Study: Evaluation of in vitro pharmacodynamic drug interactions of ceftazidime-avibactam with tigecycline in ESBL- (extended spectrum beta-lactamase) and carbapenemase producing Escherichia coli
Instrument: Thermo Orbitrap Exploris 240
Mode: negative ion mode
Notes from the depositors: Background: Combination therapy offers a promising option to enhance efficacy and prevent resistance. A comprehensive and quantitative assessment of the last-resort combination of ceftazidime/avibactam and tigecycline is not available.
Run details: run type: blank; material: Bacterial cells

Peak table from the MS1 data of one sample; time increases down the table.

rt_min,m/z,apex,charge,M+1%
1.40,221.1046,1.5e5,-,-
1.40,249.0896,1.3e5,-,-
1.40,269.1159,1.3e5,-,-
1.40,300.9682,1.2e5,-,-
1.40,267.1002,1.0e5,-,-
1.40,265.1209,9.8e4,-,-
1.40,277.1446,9.4e4,-,-
1.40,133.9919,8.8e4,-,-
1.40,219.0889,7.9e4,-,-
1.41,179.0383,5.3e5,-,-
1.41,239.0599,2.0e5,-,-
1.41,385.8015,1.2e5,-,-
1.41,301.7676,1.0e5,-,-
1.41,239.0958,9.3e4,-,-
1.41,118.9271,8.2e4,-,-
1.42,176.0580,1.3e5,-,-
1.42,225.1110,9.3e4,-,-
1.42,204.9681,9.0e4,-,-
1.43,283.2644,8.4e5,-,-
1.43,135.0678,4.7e5,-,-
1.43,144.0569,4.4e5,-,-
1.43,89.0146,2.9e5,-,-
1.43,165.0784,2.4e5,-,-
1.43,72.9932,2.2e5,-,-
1.43,316.9282,2.1e5,-,-
1.43,586.3469,2.0e5,-,-
1.43,119.0252,1.9e5,-,-
1.43,160.0519,1.8e5,-,-
1.43,235.1215,1.5e5,-,-
1.43,64.0193,1.5e5,-,-
1.43,197.9941,1.2e5,-,-
1.43,127.0515,9.7e4,-,-
1.43,251.8826,9.2e4,-,-
1.44,133.0521,1.9e6,1,7
1.44,109.0408,1.9e6,1,6
1.44,120.0569,1.6e6,-,-
1.44,132.0569,1.6e6,1,8
1.44,157.0522,1.4e6,1,10
1.44,121.0521,1.4e6,-,-
1.44,118.0412,1.4e6,-,-
1.44,130.0412,1.3e6,1,9
1.44,163.0628,1.3e6,1,8
1.44,124.0518,1.3e6,-,-
1.44,159.0678,1.1e6,-,-
1.44,82.0411,1.0e6,-,-
1.44,147.0678,1.0e6,-,-
1.44,122.0361,8.8e5,-,-
1.44,82.0299,6.6e5,-,-
1.44,104.0256,6.1e5,-,-
1.44,136.0518,5.9e5,-,-
1.44,148.0518,5.9e5,-,-
1.44,161.0835,5.2e5,-,-
1.44,105.0460,5.0e5,-,-
1.44,150.0674,4.3e5,-,-
1.44,138.0674,4.2e5,-,-
1.44,177.0784,4.1e5,-,-
1.44,96.0568,4.1e5,-,-
1.44,134.0725,3.5e5,-,-
1.44,161.0471,3.5e5,-,-
1.44,146.0725,3.2e5,-,-
1.44,108.0568,3.2e5,-,-
1.44,162.0675,2.7e5,-,-
1.44,351.2215,2.4e5,-,-
1.44,125.0358,2.1e5,-,-
1.44,80.0255,2.1e5,-,-
1.44,142.0412,2.0e5,-,-
1.44,191.0941,1.8e5,-,-
1.44,151.0627,1.2e5,-,-
1.44,84.0092,1.1e5,-,-
1.44,199.0992,7.6e4,-,-
1.45,90.0098,1.6e6,-,-
1.45,186.0787,1.5e6,-,-
1.45,198.0787,8.2e5,1,11
1.45,225.0896,7.9e5,-,-
1.45,134.0362,7.0e5,-,-
1.45,205.0733,6.4e5,-,-
1.45,173.0835,5.7e5,-,-
1.45,174.0787,4.6e5,-,-
1.45,227.1053,4.3e5,-,-
1.45,189.0784,4.1e5,-,-
1.45,188.0944,3.6e5,-,-
1.45,223.0740,3.5e5,-,-
1.45,190.0736,3.4e5,-,-
1.45,202.0736,3.3e5,-,-
1.45,216.0892,3.2e5,-,-
1.45,162.0787,3.2e5,-,-
1.45,240.1005,3.2e5,-,-
1.45,201.0896,3.2e5,-,-
1.45,204.0892,2.9e5,-,-
1.45,215.1052,2.7e5,-,-
1.45,94.0412,2.5e5,-,-
1.45,121.0409,2.5e5,-,-
1.45,243.1001,2.3e5,-,-
1.45,255.1002,1.9e5,-,-
1.45,226.0848,1.8e5,-,-
1.45,178.0624,1.7e5,-,-
1.45,250.0849,1.6e5,-,-
1.45,173.0664,1.5e5,-,-
1.45,176.0944,1.5e5,-,-
1.45,197.0835,1.4e5,-,-
